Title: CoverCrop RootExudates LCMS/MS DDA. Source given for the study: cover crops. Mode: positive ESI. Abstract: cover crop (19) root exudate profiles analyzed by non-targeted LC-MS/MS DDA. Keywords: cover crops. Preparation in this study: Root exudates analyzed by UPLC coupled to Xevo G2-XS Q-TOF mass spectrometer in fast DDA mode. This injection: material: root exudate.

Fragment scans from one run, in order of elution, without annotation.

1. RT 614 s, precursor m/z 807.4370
VS (over 60%): 807.430
S (25 to 60%): 133.086	790.255
M (5 to 25%): 118.094	134.095	251.131	252.013	268.301	409.122	467.993	505.340	527.913	554.252	577.315	583.153	606.319	609.250	621.310	626.646	634.393	639.188	639.317	644.803	679.347	709.302	715.118	752.211	766.338

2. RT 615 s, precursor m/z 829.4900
VS (over 60%): 829.494
W (up to 5%): 101.050	123.078	257.097	310.091	371.148	371.171	387.147	418.171	490.209	521.315	550.304	564.816	616.327	616.937	656.252	733.018	739.451	742.803	744.424	764.703	771.416	778.402	789.245	793.061	801.755	807.891	822.439

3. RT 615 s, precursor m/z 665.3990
VS (over 60%): 391.330	451.362	509.339	543.189	572.338	616.456	622.417
S (25 to 60%): 101.067	239.100	254.835	317.179	390.123	437.284	445.278	450.130	464.187	464.332	511.331	543.988	562.332	573.117	608.322	609.302	631.370	634.386	634.857	643.309	652.882

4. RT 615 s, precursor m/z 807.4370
VS (over 60%): 563.236
S (25 to 60%): 131.071	201.077	207.132	245.152	318.253	349.170	376.185	378.148	379.283	407.224	528.692	549.332	556.316	559.267	575.234	594.281	598.695	620.001	620.344	627.113	634.894	685.350	710.447	726.951	727.310	746.266	772.393

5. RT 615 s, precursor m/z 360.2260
VS (over 60%): 148.043	342.249
S (25 to 60%): 149.023	149.031	319.220
M (5 to 25%): 81.038	98.096	109.066	121.032	143.089	148.030	180.091	188.028	217.201	227.150	242.035	247.065	247.226	249.095	261.180	288.101	304.200	314.240	316.976	319.237	320.204	342.268	343.249

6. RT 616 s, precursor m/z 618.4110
VS (over 60%): 89.057	89.064	133.088	465.239	533.296	618.406
S (25 to 60%): 81.069	103.075	112.122	177.115	205.073	247.094	289.220	299.193	334.203	425.892	449.284	487.338	505.344	544.482	545.408	573.424	587.038	587.415
M (5 to 25%): 91.073	496.301	509.230	613.667

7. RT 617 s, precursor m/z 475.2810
VS (over 60%): 265.937	275.203	337.228	352.175	417.288	435.240	458.329
S (25 to 60%): 109.104	123.117	142.970	144.081	150.992	193.176	233.122	263.134	301.181	305.244	323.129	351.182	378.116	391.284	393.303	393.322	403.281	411.262	420.179	431.349	441.058

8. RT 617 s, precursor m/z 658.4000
VS (over 60%): 511.329
S (25 to 60%): 144.074	485.272
M (5 to 25%): 117.093	188.096	209.125	246.107	273.149	277.179	331.146	335.160	337.841	348.198	354.985	378.052	379.781	381.316	390.238	419.239	433.312	493.375	512.349	522.406	577.240	594.398	616.806	626.262	652.031

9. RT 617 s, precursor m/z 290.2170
VS (over 60%): 203.185	272.264
S (25 to 60%): 110.060	118.960	123.080	131.089	131.161	133.099	145.088	151.118	161.099	161.128	162.138	164.145	166.123	167.046	186.125	189.131	189.168	203.008	209.093	217.191	220.112	232.105	232.208	248.151	264.097	276.175

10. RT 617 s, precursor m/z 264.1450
VS (over 60%): 221.118
S (25 to 60%): 197.143	221.144	222.115	235.135
M (5 to 25%): 79.053	91.052	95.088	120.078	135.113	139.079	157.963	164.874	166.031	172.084	181.103	193.088	194.107	204.105	208.111	220.125	222.047	222.137	223.075	234.126	235.143	249.152	251.144

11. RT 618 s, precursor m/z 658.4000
VS (over 60%): 204.103	284.132	311.266	485.286	519.268	574.188	617.189	618.295	619.382
S (25 to 60%): 147.069	159.120	235.074	244.137	245.225	294.877	296.226	323.086	485.318	495.026	495.284	511.085	511.322	519.305	533.270	547.347	570.792	642.346	650.074

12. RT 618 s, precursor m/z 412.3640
VS (over 60%): 371.164
S (25 to 60%): 372.167
M (5 to 25%): 339.236
W (up to 5%): 96.086	283.169	283.184	300.166	340.227	372.187	373.170

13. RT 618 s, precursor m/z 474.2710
VS (over 60%): 351.168
S (25 to 60%): 293.110	350.165	393.199	441.256	457.323
M (5 to 25%): 107.049	135.122	144.999	158.114	175.100	181.082	239.899	326.322	331.176	350.186	351.062	387.263	392.194	392.208	393.162	417.235	430.328	434.261	439.295	456.313	459.157	467.314

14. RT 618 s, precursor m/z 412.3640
VS (over 60%): 371.164
M (5 to 25%): 372.166
W (up to 5%): 96.083	255.149	328.238	356.228

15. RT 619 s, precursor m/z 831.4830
VS (over 60%): 831.487
M (5 to 25%): 175.135
W (up to 5%): 59.051	115.080	117.060	117.092	176.136	215.185	279.165	318.182	331.249	350.183	376.207	418.231	503.692	507.807	547.161	577.888	633.359	651.955	700.382	704.133	719.275	759.428	768.960	801.385	814.461	823.441

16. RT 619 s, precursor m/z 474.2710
VS (over 60%): 351.169
S (25 to 60%): 354.049	369.197
M (5 to 25%): 115.053	163.149	183.180	220.967	240.106	255.033	264.193	266.970	273.221	317.204	319.262	333.257	336.208	371.146	391.203	392.206	392.331	393.284	412.206	413.304	433.260	441.771	454.934	456.268

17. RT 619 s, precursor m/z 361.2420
VS (over 60%): 242.163	321.218	321.235
S (25 to 60%): 67.053	124.048	267.097	277.146	289.271	305.216
M (5 to 25%): 92.062	93.073	132.015	146.057	148.114	174.082	183.802	200.129	207.083	236.115	236.848	253.109	261.164	301.248	317.185	320.194	320.243	321.166	341.056

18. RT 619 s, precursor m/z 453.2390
VS (over 60%): 371.163
M (5 to 25%): 371.180	372.169	407.252	435.247
W (up to 5%): 277.198	342.140	350.246	372.274	414.209	436.256

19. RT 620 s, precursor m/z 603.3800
VS (over 60%): 603.382
S (25 to 60%): 103.042	447.259	557.292
M (5 to 25%): 96.924	110.103	133.090	140.070	177.109	209.152	238.060	288.155	291.238	342.261	355.142	387.256	405.224	417.100	443.255	499.823	504.211	557.328	562.199	567.334	581.281	581.321	584.028	587.223

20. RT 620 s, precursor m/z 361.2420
VS (over 60%): 118.067	321.217
S (25 to 60%): 105.071	134.106	179.109	181.091	216.179	233.049	320.212	321.175	321.237	321.256	342.339	350.159
M (5 to 25%): 93.053	109.061	109.105	140.010	145.096	208.100	219.183	234.102	260.060	275.049	279.161	306.919	343.302	344.211

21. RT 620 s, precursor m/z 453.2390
VS (over 60%): 371.162
M (5 to 25%): 372.161	372.177	407.266
W (up to 5%): 221.153	226.141	247.068	393.237	396.215	408.259	414.215	426.276

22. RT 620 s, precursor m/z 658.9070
VS (over 60%): 658.916
M (5 to 25%): 166.084	175.100	380.428	417.223	439.160	453.215	484.352	557.839	559.340
W (up to 5%): 87.045	117.051	217.143	283.990	287.143	293.239	301.074	405.264	441.233	464.220	474.312	511.160	565.230	613.205	615.369	619.325	651.003	657.364

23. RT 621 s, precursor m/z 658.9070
VS (over 60%): 658.911
M (5 to 25%): 211.152	447.265	504.332
W (up to 5%): 133.088	149.027	155.044	195.072	203.144	277.214	342.104	350.168	361.208	362.148	368.169	428.235	436.976	441.978	451.940	460.111	466.293	572.187	573.093	612.591	613.097	618.228	618.959	641.651

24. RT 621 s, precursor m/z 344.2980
VS (over 60%): 69.075	152.078	177.048	185.012	190.157	223.141	259.028	262.142	271.108	309.232	326.244	335.931
S (25 to 60%): 83.082	89.021	95.086	106.084	109.104	173.982	198.127	207.056	211.917	221.097	223.150	225.168	236.127	246.180	286.257	330.165

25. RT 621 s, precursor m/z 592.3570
VS (over 60%): 144.078	293.081	447.321	449.328	521.981	551.283	575.318
S (25 to 60%): 125.025	175.103	203.063	207.070	240.235	262.183	277.100	301.083	313.215	347.146	389.324	392.219	407.199	420.996	428.775	428.826	447.345	455.254	461.430	501.333	545.273

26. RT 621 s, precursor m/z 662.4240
VS (over 60%): 662.416
S (25 to 60%): 87.050	559.389
M (5 to 25%): 89.058	118.055	175.114	186.910	247.168	283.094	289.114	315.197	343.211	345.057	347.257	348.234	371.151	385.221	402.315	449.304	468.688	496.281	521.287	559.375	560.377	564.470	564.752	582.481	646.329

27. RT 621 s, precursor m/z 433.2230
VS (over 60%): 375.223	378.239
S (25 to 60%): 79.057	147.117	158.100	195.072	224.105	249.154	250.049	280.305	300.117	347.121	352.326	392.234	397.244	397.288	415.220	415.317	417.165
M (5 to 25%): 90.977	110.062	158.106	173.950	272.959	347.203	347.265	390.297	393.242

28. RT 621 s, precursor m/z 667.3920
VS (over 60%): 667.388
S (25 to 60%): 631.515
M (5 to 25%): 122.082	143.034	151.106	251.026	299.106	303.209	315.195	350.251	375.139	379.292	388.249	397.265	409.917	413.064	472.332	519.127	531.319	544.334	551.159	621.294	621.385	626.539	632.424	649.484	650.439	659.462

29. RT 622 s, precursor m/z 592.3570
VS (over 60%): 251.178	448.360	549.268	551.345
S (25 to 60%): 121.068	133.092	167.068	193.078	207.064	210.113	211.130	231.098	237.143	249.045	253.069	291.233	311.200	321.239	325.245	423.042	436.147	446.296	449.173	476.933	489.358	513.050	533.366	549.245

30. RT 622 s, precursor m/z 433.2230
VS (over 60%): 80.949	315.162	359.218	373.240	393.281	433.222
S (25 to 60%): 112.961	125.020	163.081	183.967	207.113	218.131	231.913	265.190	300.282	307.098	316.209	319.216	347.188	351.049	351.199	358.155	374.218	392.287	393.111	393.160	393.248	407.155

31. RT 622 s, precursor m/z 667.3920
VS (over 60%): 210.099	401.214	430.298	494.792	505.395	581.213	586.945	595.355	605.301	627.190	637.242	638.360
S (25 to 60%): 123.039	126.946	179.100	202.030	233.115	256.187	257.183	291.193	323.244	331.296	375.182	443.169	514.694	541.151	580.352	627.224

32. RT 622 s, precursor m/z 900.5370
VS (over 60%): 900.529
M (5 to 25%): 255.158	806.649	861.507	881.780
W (up to 5%): 131.071	147.116	175.099	177.111	201.118	207.099	219.120	245.143	253.145	277.219	321.252	472.348	535.644	643.357	643.534	692.470	729.472	734.866	752.401	814.150	834.766	860.367	884.491

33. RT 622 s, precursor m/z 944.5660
VS (over 60%): 944.553
M (5 to 25%): 131.075	369.233	637.350	797.361
W (up to 5%): 87.056	117.087	133.087	235.117	277.213	321.240	363.163	367.689	437.237	480.264	544.418	551.320	571.687	631.771	633.310	636.410	644.253	756.716	786.533	835.246	857.405	861.212	899.275

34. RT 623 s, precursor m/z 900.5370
VS (over 60%): 900.542
M (5 to 25%): 219.123	882.011
W (up to 5%): 87.049	118.086	131.067	149.024	167.109	175.095	177.113	281.096	316.195	319.231	321.235	321.250	460.473	479.803	517.258	548.062	590.767	601.775	627.239	640.480	717.398	745.356	752.393	820.235	883.511

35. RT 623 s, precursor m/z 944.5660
VS (over 60%): 944.553
M (5 to 25%): 131.065	277.230	939.810
W (up to 5%): 87.048	233.196	282.116	309.184	327.156	353.209	365.276	445.198	447.246	453.314	509.086	547.329	558.430	629.435	640.153	812.721	817.831	842.450	870.262	904.981	911.475	917.788	925.537	927.441

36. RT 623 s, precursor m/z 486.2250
VS (over 60%): 170.026	459.745
S (25 to 60%): 97.069	244.072	261.120	375.281	401.165	403.286	404.248	407.737	412.734	428.180	459.356
M (5 to 25%): 163.115	246.105	261.165	273.102	291.162	299.132	321.179	345.239	383.271	413.749	431.355	441.330	446.121	446.255	469.364

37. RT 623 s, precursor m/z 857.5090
VS (over 60%): 857.510
M (5 to 25%): 89.067	113.067	131.072	132.071	403.236	455.277	524.310	686.833	709.362	830.111	837.909
W (up to 5%): 131.081	133.085	176.101	234.189	277.219	279.229	283.022	331.037	359.307	412.244	633.764	649.207	653.282	663.470	706.220	771.215

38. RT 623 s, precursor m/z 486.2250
VS (over 60%): 391.768	413.159	445.210	453.125
S (25 to 60%): 121.107	164.990	194.127	204.148	207.137	221.157	227.160	231.095	238.100	257.098	261.176	297.183	304.133	363.172	363.187	367.290	383.165	405.146	405.276	412.258	429.328	445.237	446.124	450.240

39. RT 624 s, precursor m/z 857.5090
VS (over 60%): 857.513
M (5 to 25%): 131.068	131.075	189.091	253.146	277.212	321.256	396.195	397.188	449.334	593.553	629.435	641.893	669.808	682.544	689.893	698.016	699.448	706.442	716.330	723.030	744.280	757.957	799.284	800.446	820.393	824.314	828.440

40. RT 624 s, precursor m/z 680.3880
VS (over 60%): 233.192	277.217
S (25 to 60%): 131.068	133.086	193.054	299.181	303.228	321.245	403.231	418.949	615.716	680.391
M (5 to 25%): 234.204	310.183	325.125	359.214	385.226	416.121	441.282	456.399	482.027	515.368	516.365	531.379	538.125	568.260	597.360	650.374

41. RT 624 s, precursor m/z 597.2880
VS (over 60%): 449.301	506.726
S (25 to 60%): 73.023	131.082	156.999	170.034	250.194	320.171	335.278	378.305	379.026	385.177	420.285	441.737	467.053	479.044	480.264	498.260	500.330	511.379	515.277	529.027	539.177	544.426	553.257	556.242	556.314	560.326

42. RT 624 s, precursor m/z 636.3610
VS (over 60%): 89.059	149.105	199.128	235.137	277.216	360.219	446.128	476.409
S (25 to 60%): 121.065	127.115	189.102	221.143	233.190	242.111	254.166	275.237	279.171	307.228	405.128	406.303	478.461	500.231	521.356	554.263	563.244	577.318	581.404	591.275

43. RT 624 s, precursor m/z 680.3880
VS (over 60%): 98.987	131.069	277.214	321.255	403.252
S (25 to 60%): 85.105	87.045	163.056	193.056	219.120	261.138	267.108	275.222	277.225	299.188	345.108	367.340	379.214	448.260	520.848	533.279	535.317	538.274	599.071	599.216	626.442	640.341	663.393

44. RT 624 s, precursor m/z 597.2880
VS (over 60%): 331.257
S (25 to 60%): 151.073	164.933	173.120	177.103	197.079	210.155	247.018	263.091	284.124	287.090	301.288	302.295	308.152	316.208	330.274	371.184	395.173	403.154	406.147	430.115	449.307	454.276	466.018	474.263	519.362	537.405	573.796

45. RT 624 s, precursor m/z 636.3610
VS (over 60%): 212.159	248.182	277.210	277.219	367.016	421.193	449.372
S (25 to 60%): 114.906	165.091	166.089	195.156	212.887	222.087	235.144	241.091	255.167	262.158	276.092	319.051	339.134	366.201	395.198	453.327	471.333	493.133	519.973	555.251	559.338

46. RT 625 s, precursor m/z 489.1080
VS (over 60%): 407.144
S (25 to 60%): 407.133	409.272
M (5 to 25%): 111.048	185.132	213.036	222.120	230.160	264.986	266.989	267.979	303.223	315.053	321.110	376.331	380.272	384.381	401.303	407.220	408.131	408.162	412.341	414.783	449.222	471.306	471.416	472.303	472.923

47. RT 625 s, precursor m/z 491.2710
VS (over 60%): 409.135
S (25 to 60%): 410.142
M (5 to 25%): 136.115	156.086	202.124	268.983	283.012	307.184	321.196	323.112	334.324	351.216	357.214	367.221	373.314	377.267	380.657	395.791	401.257	403.347	407.314	408.137	409.151	433.320	435.382	436.213	450.212	477.069

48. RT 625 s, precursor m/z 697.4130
VS (over 60%): 183.178	213.076	221.074	249.069	309.135	312.100	395.185	399.245	419.224	419.315	425.216	436.121	446.213	456.184	483.205	515.310	559.217	571.296	574.347	585.289	590.894	621.377	624.782	662.282	681.289
S (25 to 60%): 125.020	335.143	619.281

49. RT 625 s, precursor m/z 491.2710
VS (over 60%): 254.961	380.160	473.366
S (25 to 60%): 115.073	123.113	145.103	220.100	229.042	252.136	255.965	274.110	274.184	278.208	301.301	319.223	340.191	343.293	369.092	377.121	385.340	389.305	391.284	409.141	434.854	436.224	455.343	456.264	459.309

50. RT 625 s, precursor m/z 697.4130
VS (over 60%): 697.417
M (5 to 25%): 109.107	129.064	219.142	235.095	243.131	311.288	347.204	349.034	371.224	509.342	599.345	612.259	616.963	620.160	640.366	641.283	650.588	656.144	657.144	658.173	665.421	679.426	680.314
W (up to 5%): 209.123	342.733	473.137	529.131

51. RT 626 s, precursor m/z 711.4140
VS (over 60%): 711.406
S (25 to 60%): 628.256
M (5 to 25%): 139.112	161.143	189.091	230.094	249.149	262.190	277.173	316.223	358.168	370.036	396.198	425.222	428.257	452.264	481.292	489.166	569.288	573.266	586.458	619.766	628.870	631.401	643.180	649.130	660.183	677.364
